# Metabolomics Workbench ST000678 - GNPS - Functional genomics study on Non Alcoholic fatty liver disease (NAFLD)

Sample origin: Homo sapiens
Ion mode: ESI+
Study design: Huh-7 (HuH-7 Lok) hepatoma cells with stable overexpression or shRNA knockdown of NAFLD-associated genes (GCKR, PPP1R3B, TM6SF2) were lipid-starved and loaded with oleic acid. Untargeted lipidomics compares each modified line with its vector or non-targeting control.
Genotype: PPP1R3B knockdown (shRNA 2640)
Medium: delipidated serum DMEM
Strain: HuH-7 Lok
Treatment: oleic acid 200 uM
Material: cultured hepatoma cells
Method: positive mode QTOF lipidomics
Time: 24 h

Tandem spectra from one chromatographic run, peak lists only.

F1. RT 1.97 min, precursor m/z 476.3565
441.3145[999]
441.3418[396]
313.2731[280]
459.2805[216]
423.3767[155]
459.3462[101]
423.3419[97]
313.2528[66]
239.2334[58]
416.1748[57]
393.2047[56]
198.1238[53]
195.1648[52]
185.0808[51]

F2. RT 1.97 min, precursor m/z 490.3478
455.2776[999]
59.0620[594]
455.3177[500]
473.2847[453]
455.3456[444]
473.2577[340]
299.2467[270]
268.1303[256]
100.1180[156]
59.0706[120]
325.1830[94]
313.2731[92]

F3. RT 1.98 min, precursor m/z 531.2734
410.2936[999]
122.0705[838]
409.2923[276]
531.2694[254]
123.0744[247]
119.0855[92]

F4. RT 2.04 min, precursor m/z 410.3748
410.3761[999]
59.0632[242]
132.1367[48]
393.2678[46]
352.3292[28]
375.2451[18]
309.1656[16]
88.1152[10]

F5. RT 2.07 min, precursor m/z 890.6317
360.3626[999]
873.4223[45]
531.2766[45]

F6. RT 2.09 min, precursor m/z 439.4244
239.1488[999]
422.3558[855]
240.1518[771]
133.0853[228]
89.0596[159]
134.0887[79]
177.1101[61]

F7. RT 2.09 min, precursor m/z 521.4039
521.3995[999]
504.2639[522]
88.1116[276]
448.1976[254]
504.3331[176]
313.1215[108]
504.2389[88]
504.3702[84]
314.1216[57]
59.0644[49]
369.1784[41]
101.1026[37]
503.2595[36]
370.1920[31]

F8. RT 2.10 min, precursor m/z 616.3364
616.3362[999]
86.0714[198]
556.3085[97]
469.3735[89]
599.3904[72]
599.4549[65]
258.1675[38]
86.0987[30]
487.2112[26]
135.0902[21]
553.3547[14]
543.1824[14]

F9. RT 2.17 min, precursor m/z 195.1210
195.1188[999]
136.0501[290]
133.0852[184]
153.1027[176]
133.0980[123]
158.9967[90]
178.0888[47]

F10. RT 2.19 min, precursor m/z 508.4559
508.4532[999]
88.1110[468]
407.1771[62]
375.2396[59]
343.2149[57]
102.1357[41]
389.2579[40]

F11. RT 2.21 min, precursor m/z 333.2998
151.0982[999]
89.0644[384]
143.0870[223]
149.0537[162]
91.0572[152]
186.1197[145]
316.2041[95]
241.1870[83]
316.2450[71]
157.0981[67]
89.0574[50]
316.2756[47]
58.0643[41]

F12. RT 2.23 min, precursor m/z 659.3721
659.3779[999]
129.1009[266]
128.1195[55]
87.0570[44]
599.3188[35]
599.4666[33]
599.1729[29]
599.0882[29]
301.1273[23]
129.1389[22]
642.3643[21]
599.2143[20]
642.3929[17]
589.3189[16]

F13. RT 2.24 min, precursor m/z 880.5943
531.2717[999]
880.5991[758]
548.3063[426]
350.3280[120]
397.2000[59]
333.2944[54]
119.0858[49]
151.0960[43]

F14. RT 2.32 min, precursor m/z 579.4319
301.1404[999]
579.4293[186]
301.2097[171]

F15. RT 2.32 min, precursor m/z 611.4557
551.4349[999]
295.1933[830]
524.3772[208]
355.2101[57]

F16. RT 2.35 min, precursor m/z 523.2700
523.2739[999]
59.0621[119]
506.3699[51]
436.3561[43]
235.1520[35]
331.1542[34]
506.3155[30]
184.0709[25]
235.1451[18]
506.3392[18]
463.2115[17]
506.3536[12]
463.2784[11]
220.1152[8]

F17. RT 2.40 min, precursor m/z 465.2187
345.2094[999]
235.1471[995]
331.1438[953]
448.3131[892]
220.1256[350]
405.2325[330]
237.1648[323]
465.2140[299]
223.1489[256]
405.1847[165]
281.1031[135]
59.0624[116]
301.1458[99]
346.2099[96]

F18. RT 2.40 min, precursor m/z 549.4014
532.2765[999]
119.0852[177]
549.3967[129]
120.0876[93]
398.2040[60]
264.1312[46]

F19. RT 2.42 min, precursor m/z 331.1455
331.1443[999]
220.1231[995]
235.1488[951]
314.2755[215]
282.2551[187]
314.1494[168]
313.3269[159]
223.1453[141]
237.1613[118]
98.9856[103]
149.0250[102]
205.1010[91]
236.1149[87]
233.1395[85]

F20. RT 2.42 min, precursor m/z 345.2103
345.2089[999]
328.0783[250]
285.1636[80]
328.2001[66]
327.2394[61]
98.9825[53]
262.9817[39]
327.3083[35]
330.1424[26]
328.2711[26]
328.0007[26]
309.2296[25]
285.0746[24]
142.0271[23]

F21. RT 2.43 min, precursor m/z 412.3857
412.3848[999]
376.3169[309]
311.2883[202]
59.0636[163]
352.2368[136]
327.2266[124]
395.2504[68]
294.1453[66]
239.1334[47]
182.1073[41]
193.9180[32]
394.3624[30]
88.1138[29]
352.0426[29]

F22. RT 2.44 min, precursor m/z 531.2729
531.2725[999]
119.0857[331]
397.1980[94]
133.0634[85]
263.1305[75]
411.1816[64]
307.1182[59]
529.5964[49]
410.3080[46]
122.0699[42]
279.1269[36]
235.1478[25]
237.1613[19]
473.2884[18]

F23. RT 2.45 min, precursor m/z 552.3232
552.3273[999]
184.0742[133]
476.2238[132]
534.3856[96]
517.3993[95]
88.1115[58]
186.0755[44]
237.1622[36]
494.2328[31]
459.0155[30]
239.1639[29]
59.0620[23]
185.0827[22]
355.0614[9]

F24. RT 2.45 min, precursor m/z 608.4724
608.4728[999]
550.3851[238]
591.4547[154]
313.1506[70]
545.4441[70]
313.2799[47]
330.3225[46]
548.2216[45]
149.0224[41]
330.2896[40]
205.0886[40]
184.0767[35]
281.2493[28]
591.3217[28]

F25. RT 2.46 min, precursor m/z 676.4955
184.0724[999]

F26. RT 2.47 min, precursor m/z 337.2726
59.0634[999]
337.2696[537]
279.0871[80]

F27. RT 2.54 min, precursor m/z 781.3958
764.3670[999]
781.3956[297]
708.3042[120]
369.1825[40]

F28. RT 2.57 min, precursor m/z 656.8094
639.3107[999]
637.3024[724]
583.2464[370]
581.2399[259]
656.8071[241]
640.3127[145]
527.1816[111]
654.3309[103]
582.2433[99]
525.1785[57]
638.3105[48]
526.1827[44]

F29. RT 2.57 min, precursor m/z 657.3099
640.3140[999]
584.2512[281]
637.3042[170]
638.3069[158]
583.2468[113]
639.3145[70]
581.2412[66]
528.1847[53]
582.2489[51]

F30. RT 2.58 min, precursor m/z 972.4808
637.3042[999]
654.3316[403]
972.4788[258]
581.2419[186]
638.3099[118]
